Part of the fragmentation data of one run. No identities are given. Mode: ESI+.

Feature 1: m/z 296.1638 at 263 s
124.0739(100)
285.1611(32)
110.0586(27)
164.0693(25)
180.0986(22)
125.0791(20)
136.0740(19)
96.0791(16)
211.1236(15)
271.1412(14)

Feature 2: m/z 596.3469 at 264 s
344.1708(100)
343.1645(42)
593.3308(33)
345.1725(31)
468.2473(20)
469.2545(18)
594.3350(14)
346.1745(5)
470.2588(5)

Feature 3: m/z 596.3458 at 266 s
344.1705(100)
343.1644(42)
345.1724(39)
593.3289(33)
469.2533(18)
468.2470(18)
594.3348(14)
470.2610(7)
346.1753(5)

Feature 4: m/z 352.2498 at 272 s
352.2474(100)
290.2095(90)
308.2196(68)
262.2152(19)
123.0666(16)
291.2148(15)
179.1279(15)
136.0741(13)
309.2264(12)
334.2368(8)

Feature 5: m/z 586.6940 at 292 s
464.2176(100)
465.2247(92)
466.2320(25)
133.0844(18)
177.1116(17)
421.2379(16)
124.0797(11)
89.0582(9)
102.0656(8)
87.0441(6)

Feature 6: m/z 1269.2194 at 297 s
1269.5454(100)
1268.8737(66)
1269.2123(62)
1268.5408(39)
1269.6633(8)
1268.7528(6)
1269.1021(5)

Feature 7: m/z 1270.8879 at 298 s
1269.2021(100)
1268.8741(94)
1268.5502(43)
838.4638(4)
1262.8878(4)

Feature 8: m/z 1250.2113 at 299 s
1250.2021(100)
1247.8989(7)
1246.5189(5)
1127.7979(5)
1227.4712(5)

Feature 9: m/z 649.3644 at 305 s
234.1107(100)
522.2614(43)
359.1952(35)
397.1764(30)
399.1909(26)
192.1008(17)
360.2001(16)
400.1952(12)
236.1262(12)
343.1678(12)

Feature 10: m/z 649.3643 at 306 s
234.1106(100)
522.2596(65)
359.1959(37)
523.2649(30)
399.1881(25)
397.1794(18)
235.1158(17)
192.0984(14)
343.1651(14)
524.2661(12)

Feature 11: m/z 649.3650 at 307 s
234.1108(100)
522.2604(29)
359.1968(28)
192.1010(20)
399.1897(19)
236.1279(16)
397.1775(16)
235.1156(15)
523.2630(9)
524.2737(7)

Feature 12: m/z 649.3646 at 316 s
234.1110(100)
359.1970(21)
235.1145(17)
236.1214(10)
192.1011(9)
381.1776(9)
360.2022(8)
343.1623(6)
206.1205(5)
216.1037(5)

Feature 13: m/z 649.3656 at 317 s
234.1107(100)
359.1949(29)
235.1151(17)
218.1165(15)
343.1612(11)
360.1980(9)
524.2678(9)
236.1311(7)
192.0995(5)
400.2005(5)

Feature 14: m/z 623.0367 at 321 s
623.0308(100)
540.0068(90)
477.9886(34)
558.0157(33)
393.9698(20)
475.9926(16)
455.9866(14)
415.9736(12)
541.0059(10)
413.9790(9)

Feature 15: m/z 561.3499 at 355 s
561.3472(100)
543.3360(25)
544.3408(11)
497.3275(9)
82.9430(8)
498.3235(6)
321.0548(6)
515.3339(5)
424.8752(5)

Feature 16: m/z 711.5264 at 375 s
357.2771(100)
358.2810(26)
339.2696(11)
319.2276(7)
247.1657(5)
359.2808(5)
275.2007(4)
340.2726(4)
229.1992(4)
161.1331(3)

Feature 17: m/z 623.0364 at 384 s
623.0328(100)
540.0059(76)
477.9882(32)
558.0150(27)
475.9956(18)
455.9887(15)
413.9750(12)
393.9720(12)
541.0062(11)
415.9754(9)

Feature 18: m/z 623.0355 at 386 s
540.0058(100)
623.0333(97)
477.9868(30)
558.0161(29)
393.9683(20)
475.9916(16)
541.0069(13)
455.9841(12)
413.9765(12)
415.9755(11)

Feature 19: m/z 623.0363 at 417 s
623.0307(100)
540.0054(100)
477.9889(38)
558.0160(24)
475.9955(21)
455.9865(20)
393.9683(17)
413.9752(11)
331.9552(9)
541.0038(9)

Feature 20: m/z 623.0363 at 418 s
623.0312(100)
540.0063(96)
558.0144(33)
477.9862(28)
393.9696(23)
475.9980(18)
413.9734(17)
455.9878(14)
541.0071(12)
415.9709(11)

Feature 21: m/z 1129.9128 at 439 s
359.2932(100)
360.2964(28)
341.2824(11)
753.6006(8)
735.5925(5)
361.2976(5)
342.2876(5)
754.6050(4)
736.5955(4)
717.5853(3)

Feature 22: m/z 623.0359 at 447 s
623.0310(100)
540.0047(88)
558.0137(30)
477.9887(23)
455.9892(21)
475.9917(17)
393.9659(12)
413.9772(12)
331.9504(10)
415.9689(8)

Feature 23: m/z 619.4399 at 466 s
540.0068(100)
619.4413(43)
558.0139(40)
477.9847(38)
475.9933(17)
455.9917(17)
415.9733(14)
393.9727(12)
413.9707(12)
331.9518(10)

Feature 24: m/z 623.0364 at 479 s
623.0340(100)
540.0058(96)
477.9923(33)
558.0167(26)
475.9934(19)
455.9849(17)
541.0092(13)
413.9807(13)
393.9740(9)
351.9535(9)

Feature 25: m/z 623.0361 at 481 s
623.0313(100)
540.0056(85)
558.0148(25)
477.9903(23)
455.9877(15)
393.9677(14)
475.9995(14)
413.9734(9)
331.9547(8)
541.0072(7)

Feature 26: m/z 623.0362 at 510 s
623.0333(100)
540.0045(81)
477.9859(50)
558.0167(27)
475.9958(17)
413.9762(17)
393.9719(16)
455.9886(12)
415.9690(12)
541.0076(12)

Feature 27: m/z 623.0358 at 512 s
540.0034(100)
623.0319(84)
477.9876(34)
558.0167(28)
475.9931(25)
393.9727(20)
455.9822(14)
413.9774(10)
415.9802(10)
541.0090(8)

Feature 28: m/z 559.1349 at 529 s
559.1283(100)
252.8753(10)
123.0414(10)
90.9740(9)
235.1290(7)
425.2146(7)
230.0964(7)
195.0636(6)
193.0840(6)
242.8393(6)

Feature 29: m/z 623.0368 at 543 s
623.0316(100)
540.0032(90)
558.0156(31)
477.9890(29)
455.9866(18)
475.9971(16)
393.9695(16)
331.9489(12)
413.9760(9)
415.9693(8)

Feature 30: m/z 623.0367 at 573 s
623.0286(100)
540.0054(91)
477.9888(34)
558.0163(28)
415.9715(17)
475.9940(17)
455.9880(13)
393.9663(13)
331.9597(11)
541.0107(10)

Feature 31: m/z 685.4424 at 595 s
685.4348(100)
226.9472(16)
216.9209(15)
123.0386(15)
237.1110(12)
293.1383(12)
195.0994(11)
158.9650(11)
181.0801(9)
346.7809(9)

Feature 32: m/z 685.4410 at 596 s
685.4344(100)
197.0760(18)
158.9606(15)
226.9521(14)
237.1114(13)
683.6213(13)
209.0750(9)
123.0401(9)
218.9208(8)
200.9510(8)

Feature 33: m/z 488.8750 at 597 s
216.9208(100)
226.9496(93)
90.9749(65)
209.0758(49)
137.0568(42)
487.3013(41)
218.9179(37)
487.2138(37)
309.1284(33)
200.9513(30)

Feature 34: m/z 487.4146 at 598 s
487.4108(100)
123.0392(14)
184.8889(13)
216.9187(13)
158.9641(11)
485.3875(9)
197.0746(9)
80.9450(8)
90.9778(8)
431.3233(8)

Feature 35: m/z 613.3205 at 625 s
123.0406(100)
610.3400(92)
226.9497(82)
216.9214(71)
137.0564(70)
611.3092(66)
237.1093(65)
609.3413(62)
181.0833(62)
251.1236(49)

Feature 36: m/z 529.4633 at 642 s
529.4618(100)
158.9624(22)
90.9744(16)
200.9499(14)
123.0413(10)
209.0817(10)
197.0798(7)
153.0493(6)
271.1129(6)
216.9209(6)

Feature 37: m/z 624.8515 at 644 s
622.0294(100)
623.0336(19)
540.0061(14)
226.9484(11)
216.9228(8)
158.9633(7)
455.9828(5)
123.0410(4)
558.0145(4)
415.9679(4)

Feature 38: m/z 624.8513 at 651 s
622.0267(100)
623.0353(22)
540.0085(15)
226.9512(12)
216.9216(11)
123.0400(5)
158.9634(4)
200.9523(3)
477.9852(3)
137.0548(3)

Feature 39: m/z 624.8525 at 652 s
622.0277(100)
623.0324(20)
540.0039(17)
226.9511(9)
216.9232(7)
558.0126(6)
158.9615(5)
123.0400(3)
413.9792(3)
475.9917(3)

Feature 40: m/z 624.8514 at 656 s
622.0277(100)
623.0295(16)
540.0092(12)
226.9516(9)
216.9227(8)
477.9914(6)
200.9532(5)
393.9717(4)
558.0054(4)
158.9600(4)

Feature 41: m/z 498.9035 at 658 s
226.9501(100)
158.9621(56)
497.2325(18)
90.9747(14)
123.0402(14)
197.0774(12)
137.0543(10)
277.1394(9)
253.1026(8)
179.0632(8)

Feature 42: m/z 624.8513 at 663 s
622.0280(100)
226.9496(17)
540.0044(11)
623.0319(10)
216.9199(9)
158.9637(7)
200.9502(6)
218.9196(4)
179.0655(4)
209.0770(3)

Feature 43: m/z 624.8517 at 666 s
622.0274(100)
540.0078(19)
623.0281(17)
226.9499(14)
216.9221(12)
477.9835(8)
158.9630(6)
123.0393(6)
80.9463(4)
237.1091(4)

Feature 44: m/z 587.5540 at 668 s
587.5462(100)
226.9492(24)
90.9774(18)
216.9204(10)
190.9230(10)
200.9506(9)
252.1241(8)
258.9056(8)
132.9841(8)
158.9621(8)

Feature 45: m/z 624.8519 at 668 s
622.0272(100)
623.0305(24)
226.9505(15)
216.9217(10)
540.0042(9)
158.9638(6)
123.0401(4)
237.1083(3)
477.9918(3)
209.0782(3)

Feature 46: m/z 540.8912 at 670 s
200.9508(100)
336.9231(17)
539.2734(17)
123.0395(14)
226.9511(14)
409.2171(10)
90.9764(8)
538.2498(8)
283.1182(8)
216.9238(7)

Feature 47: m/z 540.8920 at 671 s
200.9506(100)
336.9207(26)
226.9501(19)
539.2839(17)
216.9209(12)
195.0969(11)
123.0393(9)
295.1433(8)
218.9167(8)
137.0557(8)

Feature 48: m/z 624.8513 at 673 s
622.0297(100)
226.9497(22)
623.0347(18)
540.0034(14)
158.9641(11)
216.9221(10)
477.9861(8)
558.0166(7)
541.0137(6)
415.9687(3)

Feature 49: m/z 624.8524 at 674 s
622.0290(100)
623.0344(19)
226.9503(11)
216.9226(6)
352.8922(4)
123.0414(3)
323.1497(2)
362.9262(2)
209.0783(2)
158.9619(2)

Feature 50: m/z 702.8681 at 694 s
226.9494(100)
216.9199(17)
362.9243(14)
200.9523(9)
158.9606(7)
237.1064(6)
311.1488(6)
430.9074(6)
90.9760(6)
197.0762(5)

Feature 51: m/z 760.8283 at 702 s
226.9511(100)
216.9216(49)
420.8851(30)
362.9245(29)
352.8951(17)
757.6558(11)
179.1008(10)
218.9167(9)
200.9513(9)
235.1322(9)

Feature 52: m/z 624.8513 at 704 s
622.0281(100)
226.9509(25)
216.9216(11)
623.0318(10)
540.0016(9)
158.9631(9)
200.9503(6)
197.0781(5)
393.9669(3)
558.0248(3)

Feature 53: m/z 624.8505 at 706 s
622.0293(100)
623.0291(21)
226.9495(13)
540.0052(12)
158.9629(10)
216.9216(8)
123.0408(7)
137.0561(5)
277.1393(4)
393.9749(4)

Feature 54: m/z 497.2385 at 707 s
90.9749(100)
158.9624(77)
226.9508(74)
123.0407(33)
495.2608(14)
237.1056(12)
253.1032(10)
235.1269(9)
179.0675(8)
294.1418(7)

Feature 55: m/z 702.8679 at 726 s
226.9496(100)
362.9241(73)
430.9142(61)
699.6345(16)
294.9357(14)
253.1047(11)
253.1379(9)
83.0598(8)
209.0707(8)
265.1067(8)

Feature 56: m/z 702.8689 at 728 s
226.9506(100)
158.9618(15)
362.9268(13)
216.9201(10)
294.9386(8)
123.0407(7)
90.9774(6)
699.6011(6)
227.9539(6)
430.9142(6)

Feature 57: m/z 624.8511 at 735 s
622.0262(100)
226.9500(24)
216.9210(19)
623.0323(15)
158.9630(13)
540.0055(10)
90.9756(6)
237.1076(6)
477.9852(6)
195.0981(5)

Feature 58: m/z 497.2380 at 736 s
158.9631(100)
226.9503(71)
90.9752(46)
123.0397(32)
307.1156(11)
237.1074(10)
223.0913(9)
295.1515(7)
253.1061(7)
267.1231(7)

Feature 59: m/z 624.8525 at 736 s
622.0288(100)
226.9507(20)
623.0298(16)
216.9193(12)
540.0070(11)
158.9622(6)
477.9875(5)
200.9507(4)
123.0401(3)
265.1079(3)

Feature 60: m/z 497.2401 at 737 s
158.9630(100)
90.9754(83)
226.9509(64)
123.0404(22)
309.1635(14)
237.1100(12)
132.9869(9)
181.0831(8)
161.0164(8)
267.1231(8)

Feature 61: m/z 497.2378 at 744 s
90.9752(100)
158.9618(86)
226.9517(52)
123.0399(20)
195.0969(19)
205.0817(9)
209.0807(9)
277.1357(9)
181.0809(9)
237.1080(9)

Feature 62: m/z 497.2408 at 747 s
90.9756(100)
158.9625(93)
226.9505(41)
123.0406(18)
223.0908(10)
177.0866(9)
195.0979(9)
195.0614(7)
237.1073(7)
253.1033(7)

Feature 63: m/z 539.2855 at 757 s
200.9502(100)
123.0377(24)
256.2628(17)
293.1339(16)
237.1078(14)
181.0816(14)
537.2507(13)
226.9495(12)
267.1200(12)
283.2637(12)

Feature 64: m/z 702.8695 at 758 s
226.9500(100)
362.9263(18)
90.9761(13)
227.9537(10)
699.5993(9)
158.9630(8)
430.9094(7)
123.0410(6)
197.0811(5)
237.1105(5)

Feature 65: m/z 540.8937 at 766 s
200.9509(100)
336.9232(27)
226.9501(23)
123.0406(17)
237.1080(15)
539.2818(14)
137.0595(12)
295.1515(11)
251.1244(9)
404.9151(9)

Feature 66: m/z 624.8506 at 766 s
622.0300(100)
226.9481(22)
623.0344(15)
216.9202(12)
540.0044(12)
158.9619(7)
200.9533(5)
90.9767(5)
477.9816(4)
218.9170(4)

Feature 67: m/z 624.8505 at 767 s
622.0284(100)
623.0293(22)
226.9491(21)
158.9623(15)
216.9214(8)
540.0082(8)
90.9751(5)
137.0550(4)
455.9875(4)
477.9837(3)

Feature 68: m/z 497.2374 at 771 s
158.9623(100)
90.9755(81)
226.9489(70)
123.0426(20)
179.0656(20)
137.0571(12)
195.0961(11)
164.0808(11)
193.0848(11)
495.2396(9)

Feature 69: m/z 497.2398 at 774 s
90.9759(100)
158.9622(99)
226.9506(52)
123.0377(26)
494.2313(10)
195.0973(9)
197.0811(8)
121.0616(8)
181.0815(8)
132.9857(8)

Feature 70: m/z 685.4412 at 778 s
685.4370(100)
216.9211(24)
226.9490(18)
200.9510(7)
123.0394(6)
90.9754(6)
218.9177(6)
683.6368(6)
351.1757(5)
195.0984(5)

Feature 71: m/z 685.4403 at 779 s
685.4357(100)
216.9215(18)
226.9498(15)
683.6245(6)
158.9645(5)
412.8523(4)
251.1259(3)
352.9008(3)
344.8686(3)
365.1901(2)

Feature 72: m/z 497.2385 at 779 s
158.9621(100)
90.9752(72)
226.9498(58)
123.0409(12)
237.1046(9)
181.0837(9)
233.1164(8)
209.0772(7)
235.1301(7)
83.0595(7)

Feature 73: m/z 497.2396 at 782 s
158.9629(100)
90.9757(87)
226.9501(74)
123.0402(14)
193.0796(9)
237.1115(8)
309.1237(7)
318.7913(7)
321.1590(7)
150.0659(7)

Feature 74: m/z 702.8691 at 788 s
226.9498(100)
158.9624(21)
362.9245(18)
430.9121(8)
90.9759(7)
227.9537(6)
294.9366(5)
200.9498(3)

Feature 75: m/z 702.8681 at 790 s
226.9499(100)
362.9253(24)
158.9620(13)
430.9126(9)
294.9364(6)
227.9516(5)
90.9746(5)
200.9484(2)

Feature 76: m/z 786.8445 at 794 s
226.9505(100)
378.9157(42)
310.9276(40)
200.9497(27)
158.9648(26)
446.9020(25)
90.9753(21)
404.9217(13)
514.8869(12)
442.8677(11)

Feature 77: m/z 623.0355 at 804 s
623.0322(100)
540.0048(80)
477.9889(28)
475.9933(16)
558.0149(14)
393.9686(12)
455.9881(11)
415.9742(7)
351.9598(7)
541.0056(6)

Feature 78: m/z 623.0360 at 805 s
623.0330(100)
540.0064(81)
477.9871(27)
475.9915(26)
558.0168(25)
455.9887(12)
393.9707(11)
541.0145(7)
331.9508(7)
351.9634(7)

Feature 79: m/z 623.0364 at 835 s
623.0308(100)
540.0049(84)
477.9890(31)
558.0159(26)
455.9847(12)
475.9919(12)
393.9692(12)
415.9709(9)
541.0103(8)
413.9716(8)

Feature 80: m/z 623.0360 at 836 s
623.0314(100)
540.0061(100)
477.9870(41)
558.0150(28)
475.9924(21)
455.9867(19)
393.9694(19)
415.9722(11)
541.0098(9)
413.9768(7)

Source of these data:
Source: Homo sapiens
Mass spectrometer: maXis
Material: feces
Clinical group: Crohn's disease
Data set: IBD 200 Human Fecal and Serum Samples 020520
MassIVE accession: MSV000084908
